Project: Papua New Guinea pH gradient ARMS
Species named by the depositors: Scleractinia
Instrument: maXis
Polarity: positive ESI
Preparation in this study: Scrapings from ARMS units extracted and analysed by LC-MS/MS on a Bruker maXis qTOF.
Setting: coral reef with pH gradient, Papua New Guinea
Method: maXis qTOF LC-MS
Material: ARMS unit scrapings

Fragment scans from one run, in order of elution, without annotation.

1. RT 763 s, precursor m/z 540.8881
abundant [> 30 %]	200.954
less abundant [5–30 %]	90.981, 123.034, 129.995, 132.987, 158.959, 195.100, 197.972, 227.978, 243.930, 265.961, 277.130, 284.208, 445.201

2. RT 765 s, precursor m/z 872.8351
abundant [> 30 %]	226.953, 362.930, 430.920, 566.887, 634.888, 702.862
less abundant [5–30 %]	90.979, 158.965, 294.940, 383.107, 498.918, 770.850, 838.841, 871.174

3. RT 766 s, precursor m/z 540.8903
abundant [> 30 %]	200.953, 226.953
less abundant [5–30 %]	129.988, 158.965, 191.035, 197.979, 227.951, 233.076, 242.925, 243.950, 265.959, 305.131, 446.870, 539.319

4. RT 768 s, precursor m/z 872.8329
abundant [> 30 %]	226.953, 430.917
less abundant [5–30 %]	279.112, 294.939, 362.930, 498.913, 566.886, 634.878, 666.820, 702.868, 732.878, 760.822, 770.840, 838.858

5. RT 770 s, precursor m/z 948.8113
abundant [> 30 %]	226.954, 676.871
less abundant [5–30 %]	158.965, 294.940, 430.915, 471.211, 498.912, 514.992, 566.871, 566.918, 608.876, 702.883, 812.905, 881.745

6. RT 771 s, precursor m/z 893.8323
abundant [> 30 %]	226.952, 362.926
less abundant [5–30 %]	158.964, 243.939, 294.941, 352.898, 420.894, 430.915, 499.930, 621.433, 676.894, 711.044, 744.859, 770.839

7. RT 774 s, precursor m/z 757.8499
abundant [> 30 %]	158.969, 226.957, 352.911, 469.926, 498.902
less abundant [5–30 %]	362.932, 420.914, 430.921, 488.882, 566.897, 604.113, 676.924, 702.853, 744.850

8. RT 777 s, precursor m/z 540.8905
abundant [> 30 %]	158.980, 200.970, 226.972
less abundant [5–30 %]	129.996, 135.011, 201.983, 203.017, 226.895, 243.078, 265.987, 271.001, 298.953, 504.398, 538.629

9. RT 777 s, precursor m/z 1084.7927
abundant [> 30 %]	226.972
less abundant [5–30 %]	227.990, 235.147, 242.945, 430.943, 568.946, 675.948, 829.774, 838.930, 915.401, 948.896, 1015.940, 1017.412, 1082.404

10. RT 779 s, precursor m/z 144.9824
abundant [> 30 %]	103.971, 105.970, 121.986, 123.983, 131.980, 133.979
less abundant [5–30 %]	77.955, 104.972, 123.111

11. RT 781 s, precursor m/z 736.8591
abundant [> 30 %]	226.993, 362.993, 430.996
less abundant [5–30 %]	158.994, 160.001, 242.973, 294.992, 364.006, 498.992, 566.987, 567.986, 568.998, 634.999, 703.011

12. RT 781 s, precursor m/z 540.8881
abundant [> 30 %]	130.014, 200.988, 226.993
less abundant [5–30 %]	106.969, 107.033, 135.026, 143.079, 158.991, 174.984, 218.121, 242.970, 294.995, 337.008, 410.140

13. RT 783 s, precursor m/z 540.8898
abundant [> 30 %]	200.987, 226.988
less abundant [5–30 %]	90.992, 99.135, 158.989, 160.992, 228.006, 230.106, 266.006, 269.093, 333.263, 336.987, 375.386, 511.262

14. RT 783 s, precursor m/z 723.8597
abundant [> 30 %]	158.989, 226.988, 362.982, 430.984, 472.973, 566.979, 685.550
less abundant [5–30 %]	294.989, 364.993, 451.109, 544.968, 560.611, 608.989, 657.523

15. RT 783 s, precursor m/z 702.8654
abundant [> 30 %]	226.974, 362.962
less abundant [5–30 %]	158.980, 227.976, 294.968, 430.957
low abundance [≤ 5 %]	228.977, 363.965, 364.967, 498.943, 634.938

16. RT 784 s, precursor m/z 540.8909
abundant [> 30 %]	200.972, 226.976
less abundant [5–30 %]	130.002, 158.983, 174.951, 175.970, 201.972, 203.017, 203.045, 227.972, 242.947, 269.136, 337.223, 362.128

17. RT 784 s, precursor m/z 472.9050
abundant [> 30 %]	130.000, 158.977, 173.146, 174.972, 195.112, 200.970, 207.121
less abundant [5–30 %]	130.998, 135.015, 221.987, 226.973, 232.123, 249.135, 471.387

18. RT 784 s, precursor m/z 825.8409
abundant [> 30 %]	226.971, 362.962
less abundant [5–30 %]	158.976, 265.995, 401.960, 420.945, 430.955, 498.945, 553.343, 556.921, 624.904, 676.932, 688.521, 770.931

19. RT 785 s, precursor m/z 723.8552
abundant [> 30 %]	226.958, 362.941
less abundant [5–30 %]	158.971, 200.956, 364.931, 430.921, 472.913, 498.933, 540.902, 566.909, 634.895, 673.895, 676.884, 702.879

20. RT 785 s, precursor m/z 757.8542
abundant [> 30 %]	226.958, 227.965
less abundant [5–30 %]	200.957, 294.940, 362.937, 404.934, 420.896, 421.923, 430.926, 472.915, 473.921, 608.887, 676.871, 744.863

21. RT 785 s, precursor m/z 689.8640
abundant [> 30 %]	226.956, 336.938, 420.899
less abundant [5–30 %]	227.956, 352.899, 362.937, 401.942, 430.928, 498.909, 566.892, 566.997, 608.885, 673.882, 676.901

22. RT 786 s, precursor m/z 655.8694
abundant [> 30 %]	226.959, 336.940, 362.936, 430.921, 540.907
less abundant [5–30 %]	158.968, 200.957, 317.909, 385.921, 393.301, 472.914, 473.923, 474.940, 608.886

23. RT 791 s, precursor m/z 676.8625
abundant [> 30 %]	158.963, 200.952, 226.950, 242.926, 336.925, 362.927
less abundant [5–30 %]	174.938, 243.917, 312.919, 336.981, 404.909, 430.912, 446.887, 634.881

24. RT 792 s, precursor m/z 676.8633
abundant [> 30 %]	200.951, 226.952, 242.928, 336.925, 362.928, 404.911, 430.906, 472.901
less abundant [5–30 %]	271.144, 294.935, 306.900, 378.895, 540.891, 634.871

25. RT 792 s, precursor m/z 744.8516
abundant [> 30 %]	158.961, 226.951, 336.928, 362.924, 472.903, 540.887
less abundant [5–30 %]	174.936, 200.949, 242.924, 430.911, 473.921, 498.907, 566.901, 718.861

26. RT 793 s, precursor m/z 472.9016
abundant [> 30 %]	90.974, 158.964, 174.953, 200.950, 226.951
less abundant [5–30 %]	106.947, 135.002, 159.967, 184.205, 204.955, 242.932, 244.915, 310.923, 470.529

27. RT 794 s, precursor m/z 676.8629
abundant [> 30 %]	200.952, 226.949, 336.924, 362.933
less abundant [5–30 %]	158.963, 174.938, 228.966, 268.935, 337.916, 378.897, 404.911, 405.921, 430.911, 498.897

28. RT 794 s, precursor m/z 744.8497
abundant [> 30 %]	226.951, 336.923, 362.921, 404.916, 472.895, 540.888, 650.837
less abundant [5–30 %]	158.966, 242.923, 294.937, 362.927, 378.899, 430.903, 566.890

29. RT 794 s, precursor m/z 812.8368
abundant [> 30 %]	158.962, 226.950, 336.925
less abundant [5–30 %]	200.957, 242.928, 288.914, 294.934, 360.896, 362.928, 405.905, 430.911, 448.879, 470.887, 540.878

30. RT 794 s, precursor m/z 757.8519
abundant [> 30 %]	226.951, 336.923
less abundant [5–30 %]	158.960, 227.949, 294.940, 362.923, 404.907, 424.898, 430.906, 487.860, 488.870, 554.855, 622.843, 676.850
